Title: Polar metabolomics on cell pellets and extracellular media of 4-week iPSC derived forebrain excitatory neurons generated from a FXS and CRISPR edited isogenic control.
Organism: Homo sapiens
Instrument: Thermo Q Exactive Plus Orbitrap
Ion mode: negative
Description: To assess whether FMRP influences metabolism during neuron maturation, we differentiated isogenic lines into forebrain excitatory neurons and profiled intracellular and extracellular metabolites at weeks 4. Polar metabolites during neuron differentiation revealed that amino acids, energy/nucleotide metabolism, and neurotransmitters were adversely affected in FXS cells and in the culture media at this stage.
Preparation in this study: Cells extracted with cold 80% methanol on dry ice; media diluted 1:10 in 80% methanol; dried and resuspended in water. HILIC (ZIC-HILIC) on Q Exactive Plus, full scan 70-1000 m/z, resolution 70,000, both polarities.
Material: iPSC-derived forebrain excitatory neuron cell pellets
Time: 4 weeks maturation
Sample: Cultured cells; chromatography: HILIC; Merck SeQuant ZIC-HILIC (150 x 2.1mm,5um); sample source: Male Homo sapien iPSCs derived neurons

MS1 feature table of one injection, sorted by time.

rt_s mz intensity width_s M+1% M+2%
227 226.073 3.0e5 3 - -
227 148.062 2.9e5 6 - -
227 252.100 2.9e5 3 - -
227 251.105 2.9e5 3 - -
227 217.073 2.8e5 6 - -
227 158.054 2.7e5 6 - -
227 227.105 2.7e5 4 - -
227 242.105 2.6e5 3 - -
227 232.084 2.5e5 3 - -
227 267.100 2.5e5 3 - -
227 253.084 2.4e5 4 - -
227 269.116 2.4e5 3 - -
227 187.073 2.3e5 6 - -
227 240.090 2.3e5 4 - -
227 230.068 2.3e5 3 - -
227 223.074 2.2e5 3 - -
227 218.068 2.2e5 6 - -
227 181.051 2.2e5 4 - -
227 249.089 2.1e5 4 - -
227 257.116 2.0e5 3 - -
227 271.095 2.0e5 4 - -
227 222.078 1.9e5 3 - -
227 266.116 1.9e5 3 - -
227 244.084 1.9e5 3 - -
227 160.070 1.8e5 4 - -
227 123.030 1.7e5 4 - -
227 264.100 1.7e5 4 - -
227 104.024 1.7e5 7 - -
227 226.110 1.6e5 3 - -
227 170.071 1.6e5 6 - -
227 151.070 1.6e5 4 - -
227 119.048 1.6e5 4 - -
227 215.068 1.6e5 4 - -
227 227.068 1.5e5 3 - -
227 282.111 1.5e5 4 - -
227 238.085 1.5e5 4 - -
227 231.100 1.5e5 3 - -
227 268.096 1.4e5 3 - -
227 231.089 1.4e5 4 - -
227 220.084 1.4e5 4 - -
227 168.041 1.4e5 4 - -
227 254.105 1.4e5 4 - -
227 239.069 1.4e5 3 - -
227 124.014 1.3e5 4 - -
227 254.116 1.3e5 4 - -
227 265.121 1.3e5 4 - -
227 240.100 1.3e5 4 - -
227 246.100 1.3e5 3 - -
227 253.121 1.3e5 3 - -
227 226.084 1.3e5 4 - -
227 135.038 1.3e5 4 - -
227 296.127 1.3e5 4 - -
227 281.116 1.2e5 4 - -
227 204.052 1.2e5 4 - -
227 258.100 1.2e5 4 - -
227 294.111 1.2e5 4 - -
227 285.111 1.2e5 4 - -
227 238.109 1.2e5 3 - -
227 270.111 1.2e5 4 - -
227 256.084 1.1e5 4 - -
227 257.079 1.1e5 3 - -
227 121.003 1.1e5 4 - -
227 234.100 1.1e5 4 - -
227 244.120 1.1e5 3 - -
227 242.068 1.1e5 3 - -
227 109.003 1.1e5 9 - -
227 224.057 1.1e5 4 - -
227 139.061 1.1e5 4 - -
227 236.094 1.1e5 4 - -
227 279.100 1.0e5 4 - -
227 221.068 1.0e5 4 - -
227 256.095 1.0e5 4 - -
227 276.101 1.0e5 4 - -
227 259.095 1.0e5 4 - -
227 250.085 9.9e4 3 - -
227 263.105 9.8e4 4 - -
227 229.073 9.8e4 3 - -
227 238.073 9.6e4 4 - -
230 121.028 5.4e5 9 - -
231 136.990 1.3e5 17 - -
234 214.073 7.9e5 7 - -
234 183.067 7.9e5 7 - -
234 114.018 7.8e5 11 - -
234 216.089 7.5e5 11 - -
234 184.062 7.5e5 11 - -
234 96.055 7.3e5 11 - -
234 158.046 7.3e5 11 - -
234 150.030 7.3e5 7 - -
234 200.094 7.2e5 7 - -
234 201.078 7.1e5 7 - -
234 134.071 7.0e5 11 - -
234 185.083 6.9e5 11 - -
234 190.073 6.9e5 7 - -
234 225.089 6.9e5 7 - -
234 156.056 6.6e5 10 - -
234 123.019 6.5e5 11 - -
234 161.082 6.5e5 11 - -
234 164.046 6.5e5 7 - -
234 174.066 6.4e5 7 - -
234 212.094 6.4e5 11 - -
234 117.020 6.4e5 7 - -
234 135.030 6.3e5 7 - -
234 152.046 6.2e5 11 - -
234 228.089 5.6e5 4 - -
234 196.062 5.4e5 11 - -
234 120.019 5.4e5 11 - -
234 159.030 5.4e5 7 - -
234 188.057 5.4e5 11 - -
234 147.030 5.3e5 11 - -
234 164.082 5.3e5 11 - -
234 203.093 5.2e5 11 - -
234 155.035 5.1e5 11 - -
234 174.078 5.0e5 11 - -
234 158.071 5.0e5 11 - -
234 211.073 4.9e5 11 - -
234 237.089 4.9e5 4 - -
234 178.061 4.7e5 11 - -
234 96.008 4.6e5 17 - -
234 204.089 4.5e5 11 - -
234 169.051 4.4e5 11 - -
234 162.078 4.4e5 11 - -
234 142.040 4.3e5 11 - -
234 158.035 4.3e5 7 - -
234 230.105 3.9e5 4 3 -
234 188.093 3.9e5 7 - -
234 140.046 3.9e5 7 - -
234 255.100 3.7e5 3 - -
234 182.047 3.7e5 7 - -
234 127.050 3.7e5 11 - -
234 199.062 3.7e5 11 - -
234 176.082 3.6e5 11 - -
234 185.046 3.5e5 11 - -
234 110.024 3.4e5 20 - -
234 199.073 3.3e5 11 - -
234 115.029 3.3e5 11 - -
234 203.057 3.2e5 11 - -
234 177.041 3.2e5 7 - -
234 137.046 3.1e5 7 - -
234 143.035 3.1e5 11 - -
234 224.094 3.1e5 4 - -
234 226.073 3.1e5 4 - -
234 229.084 3.0e5 4 - -
234 144.019 2.9e5 11 - -
234 172.051 2.9e5 10 - -
234 242.105 2.9e5 4 - -
234 197.083 2.8e5 11 - -
234 212.057 2.7e5 7 - -
234 104.024 2.6e5 7 - -
234 213.078 2.6e5 11 - -
234 257.116 2.6e5 3 - -
234 217.073 2.5e5 7 - -
234 119.048 2.4e5 7 - -
234 187.098 2.4e5 11 - -
234 215.093 2.4e5 11 - -
234 94.040 2.4e5 11 - -
234 232.084 2.4e5 10 - -
234 218.068 2.4e5 11 - -
234 95.060 2.4e5 11 - -
234 190.062 2.3e5 7 - -
234 189.041 2.3e5 11 - -
234 187.073 2.1e5 7 - -
234 108.032 2.1e5 11 - -
234 136.014 2.0e5 11 - -
234 269.116 2.0e5 3 - -
234 267.100 2.0e5 6 - -
234 100.003 2.0e5 11 - -
234 219.088 2.0e5 11 - -
234 137.071 2.0e5 11 - -
234 278.116 1.8e5 3 - -
234 181.051 1.8e5 10 - -
234 249.089 1.8e5 4 - -
234 149.082 1.8e5 11 - -
234 180.041 1.8e5 11 - -
234 174.041 1.8e5 7 - -
234 207.088 1.8e5 11 - -
234 119.035 1.8e5 11 - -
234 195.067 1.7e5 7 - -
234 215.068 1.7e5 11 - -
234 189.089 1.7e5 6 - -
234 215.104 1.6e5 7 - -
234 231.100 1.6e5 4 - -
234 246.100 1.6e5 7 - -
234 141.020 1.6e5 7 - -
234 220.084 1.6e5 5 - -
234 268.096 1.6e5 4 - -
234 129.045 1.6e5 7 - -
234 170.072 1.6e5 11 - -
234 206.068 1.5e5 11 - -
234 217.084 1.5e5 7 - -
234 270.111 1.5e5 3 - -
234 176.093 1.5e5 11 - -
234 179.093 1.5e5 11 - -
234 240.100 1.4e5 4 - -
234 139.061 1.4e5 11 - -
234 238.085 1.4e5 3 - -
234 137.054 1.3e5 11 - -
234 103.029 1.3e5 7 - -
234 194.056 1.3e5 9 - -
234 244.120 1.3e5 5 - -
234 234.099 1.3e5 5 - -
234 199.098 1.3e5 14 - -
234 253.121 1.3e5 4 - -
234 160.087 1.3e5 4 - -
234 182.056 1.3e5 6 - -
234 238.073 1.2e5 4 - -
234 242.068 1.2e5 5 - -
234 281.116 1.2e5 7 - -
234 256.084 1.2e5 6 - -
234 273.111 1.2e5 6 - -
234 235.074 1.2e5 3 - -
234 280.095 1.1e5 3 - -
234 257.079 1.1e5 6 - -
234 231.089 1.1e5 10 - -
234 127.014 1.1e5 9 - -
234 221.068 1.1e5 4 - -
234 245.116 1.1e5 5 - -
234 224.058 1.1e5 4 - -
234 265.121 1.0e5 3 - -
234 228.052 1.0e5 4 - -
234 229.073 1.0e5 6 - -
234 254.116 1.0e5 3 - -
234 256.120 1.0e5 7 - -
234 239.105 4.0e5 4 - -
234 243.100 3.1e5 10 - -
234 241.084 3.0e5 10 - -
234 223.074 2.5e5 6 - -
234 251.105 2.5e5 4 6 -
234 230.068 2.3e5 4 - -
234 227.105 2.3e5 4 - -
234 252.101 2.2e5 4 - -
234 244.084 1.9e5 4 - -
234 266.116 1.9e5 4 - -
234 222.078 1.7e5 11 - -
234 253.085 1.7e5 11 - -
234 240.089 1.6e5 5 - -
234 264.101 1.6e5 4 - -
234 227.068 1.5e5 4 - -
234 282.111 1.5e5 4 - -
234 226.110 1.5e5 6 - -
234 259.095 1.4e5 5 - -
234 271.095 1.2e5 5 - -
234 296.127 1.2e5 6 - -
234 226.085 1.1e5 5 - -
234 241.121 1.1e5 7 - -
234 256.095 1.1e5 6 - -
234 294.111 9.8e4 7 - -
234 258.100 9.8e4 11 - -
234 250.085 9.6e4 6 - -
234 263.105 9.6e4 5 - -
236 111.019 7.1e5 11 - -
236 94.003 6.4e5 6 - -
236 97.039 6.2e5 13 - -
236 89.013 5.9e5 11 - -
236 138.030 5.4e5 11 - -
236 165.077 5.4e5 11 - -
236 119.060 5.3e5 11 - -
236 166.061 5.0e5 7 - -
236 191.057 4.9e5 11 - -
236 139.050 4.8e5 11 - -
236 135.067 4.8e5 7 - -
236 160.062 4.7e5 7 - -
236 76.003 4.5e5 13 - -
236 191.093 4.4e5 11 - -
236 200.057 4.1e5 11 - -
236 151.050 4.0e5 11 - -
236 179.057 3.7e5 7 - -
236 193.072 3.6e5 7 - -
236 151.062 3.6e5 11 - -
236 94.029 3.5e5 14 - -
236 135.019 3.5e5 11 - -
236 176.057 3.4e5 7 - -
236 115.014 3.4e5 6 - -
236 205.073 3.3e5 11 - -
236 98.035 3.2e5 11 - -
236 162.030 3.2e5 11 - -
236 117.045 3.0e5 11 - -
236 176.046 2.9e5 11 - -
236 97.003 2.7e5 6 - -
236 170.046 2.7e5 11 - -
236 180.077 2.5e5 11 - -
236 146.046 2.5e5 6 - -
236 100.998 2.4e5 7 - -
236 201.089 2.4e5 11 - -
236 79.029 2.2e5 11 - -
236 153.030 2.0e5 10 - -
236 154.061 2.0e5 14 - -
236 93.045 1.9e5 11 - -
236 116.034 1.9e5 13 - -
236 125.071 1.8e5 11 - -
236 126.030 1.7e5 11 - -
236 178.073 1.7e5 7 - -
236 126.019 1.7e5 11 - -
236 192.077 1.6e5 7 - -
236 141.030 1.6e5 11 - -
236 106.036 1.6e5 11 - -
236 155.045 1.6e5 7 - -
236 96.044 1.5e5 11 - -
236 152.082 1.5e5 11 - -
236 214.109 1.4e5 11 - -
236 216.052 1.4e5 10 - -
236 153.066 1.3e5 9 - -
236 174.030 1.3e5 7 - -
236 168.077 1.3e5 11 - -
236 72.992 1.3e5 6 - -
236 164.057 1.2e5 10 - -
236 139.014 1.1e5 7 - -
236 215.010 1.0e5 69 - -
236 165.066 1.0e5 14 - -
236 154.086 1.0e5 42 - -
237 108.044 1.7e5 20 - -
238 121.028 5.0e5 36 - -
238 158.081 1.2e5 85 - -
240 73.016 2.2e5 11 - -
240 99.055 1.1e5 10 - -
241 134.046 4.7e5 43 - -
241 117.019 4.4e5 6 - -
241 254.105 1.3e5 4 - -
241 239.069 1.2e5 11 - -
241 284.127 1.2e5 4 - -
241 276.101 1.0e5 4 - -
243 80.010 1.0e5 71 - -
247 80.964 4.5e5 10 - -
247 225.089 2.8e5 3 - -
247 228.089 2.1e5 6 - -
247 230.105 1.8e5 3 - -
247 237.089 1.6e5 6 - -
247 177.041 1.2e5 7 - -
247 241.084 1.1e5 4 - -
247 232.084 1.1e5 3 - -
247 172.070 1.0e5 7 - -
247 226.109 1.0e5 4 - -
247 230.068 9.5e4 4 - -
249 94.003 2.2e5 6 - -
249 188.057 1.7e5 7 - -
249 200.057 1.6e5 7 - -
249 142.040 1.4e5 7 - -
249 144.019 1.1e5 7 - -
249 176.057 1.1e5 7 - -
249 104.024 9.9e4 9 - -
251 110.975 7.4e5 7 - -
253 136.051 7.0e5 7 - -
256 252.100 1.3e5 4 - -
256 212.057 9.7e4 6 - -
259 103.998 1.0e5 48 - -
260 110.957 2.8e5 13 - -
260 240.085 2.7e5 29 8 -
260 146.081 1.5e5 45 - -
260 262.067 1.2e5 29 - -
260 259.120 1.1e5 36 - -
260 194.905 9.9e4 33 - -
262 94.003 4.9e5 6 - -
262 76.987 3.9e5 6 - -
262 115.014 2.1e5 10 - -
262 104.024 1.8e5 9 - -
262 73.016 1.6e5 9 - -
262 109.003 1.5e5 6 - -
262 97.003 1.4e5 9 - -
262 84.019 1.4e5 6 - -
262 85.003 1.0e5 6 - -
262 106.036 9.6e4 9 - -
263 117.055 1.0e5 27 - -
264 437.215 2.6e5 23 - -
264 392.069 1.6e5 35 - -
266 243.081 1.2e5 32 - -
267 322.077 1.5e5 39 - -
267 84.950 1.2e5 7 - -
269 82.953 3.5e5 12 - -
269 281.099 2.0e5 38 - -
270 79.029 1.7e5 7 - -
270 94.040 1.6e5 7 - -
272 125.035 7.9e5 7 - -
272 108.055 7.8e5 7 - -
272 184.062 7.4e5 6 - -
272 117.019 7.3e5 6 - -
272 96.055 7.1e5 7 - -
272 210.078 7.0e5 7 - -
272 183.067 7.0e5 6 - -
272 158.046 6.9e5 7 - -
272 135.055 6.6e5 7 - -
272 114.019 6.6e5 7 - -
272 152.046 6.4e5 6 - -
272 225.089 6.3e5 4 14 -
272 150.030 6.3e5 6 - -
272 164.046 6.3e5 7 - -
272 201.078 6.3e5 7 - -
272 135.030 6.0e5 6 - -
272 134.071 6.0e5 7 - -
272 120.019 6.0e5 6 - -
272 155.035 5.9e5 6 - -
272 138.030 5.9e5 7 - -
272 196.062 5.8e5 6 - -
272 200.094 5.7e5 9 - -
272 188.057 5.7e5 6 - -
272 123.019 5.6e5 7 - -
272 161.082 5.5e5 7 - -
272 89.013 5.5e5 9 - -
272 94.003 5.4e5 6 - -
272 191.057 5.3e5 6 - -
272 228.089 5.3e5 3 - -
272 164.082 5.2e5 6 - -
